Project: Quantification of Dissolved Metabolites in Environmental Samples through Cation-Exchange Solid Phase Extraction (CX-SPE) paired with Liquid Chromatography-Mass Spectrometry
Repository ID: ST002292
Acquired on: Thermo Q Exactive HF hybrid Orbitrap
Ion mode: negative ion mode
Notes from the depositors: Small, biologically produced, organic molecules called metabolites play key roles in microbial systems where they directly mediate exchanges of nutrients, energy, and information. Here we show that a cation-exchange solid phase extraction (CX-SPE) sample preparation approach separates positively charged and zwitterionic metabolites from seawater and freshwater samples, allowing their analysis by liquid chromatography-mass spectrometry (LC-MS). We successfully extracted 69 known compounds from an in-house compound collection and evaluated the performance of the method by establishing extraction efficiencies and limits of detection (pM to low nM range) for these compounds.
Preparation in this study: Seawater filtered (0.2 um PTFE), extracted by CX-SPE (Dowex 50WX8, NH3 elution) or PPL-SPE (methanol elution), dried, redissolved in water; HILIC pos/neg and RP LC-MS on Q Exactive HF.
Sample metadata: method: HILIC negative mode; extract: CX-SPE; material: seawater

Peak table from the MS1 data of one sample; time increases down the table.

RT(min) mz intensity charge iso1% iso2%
0.05 746.750 2.4e5 - - -
0.05 211.276 1.8e5 - - -
0.05 242.050 1.8e5 - - -
0.05 212.878 1.8e5 - - -
0.05 198.022 1.7e5 - - -
0.05 754.739 7.7e4 - - -
0.05 146.097 5.1e4 - - -
0.07 225.046 2.6e5 - - -
0.07 148.112 2.1e5 - - -
0.07 224.038 1.8e5 - - -
0.07 197.015 1.6e5 - - -
0.07 135.035 7.8e4 - - -
0.07 158.992 5.3e4 - - -
0.07 91.042 4.8e4 - - -
0.09 244.065 2.5e5 - - -
0.09 93.019 5.3e4 - - -
0.10 95.951 1.8e5 - - -
0.10 78.991 1.5e5 - - -
0.14 115.920 1.7e5 - - -
0.14 71.013 1.6e5 - - -
0.14 72.992 1.6e5 - - -
0.14 112.014 1.4e5 - - -
0.14 82.953 1.0e5 - - -
0.14 63.991 9.9e4 - - -
0.14 100.003 8.9e4 - - -
0.14 101.035 6.2e4 - - -
0.14 162.982 5.7e4 - - -
0.14 141.019 3.9e4 - - -
0.14 112.003 3.8e4 - - -
0.15 115.003 2.9e5 - - -
0.15 195.906 2.6e5 - - -
0.15 87.008 2.3e5 - - -
0.15 112.985 1.4e5 - - -
0.15 165.019 1.3e5 - - -
0.15 192.911 8.8e4 - - -
0.15 82.960 8.4e4 - - -
0.15 122.024 6.4e4 - - -
0.15 98.955 6.1e4 - - -
0.15 308.049 4.9e4 - - -
0.15 235.954 4.3e4 - - -
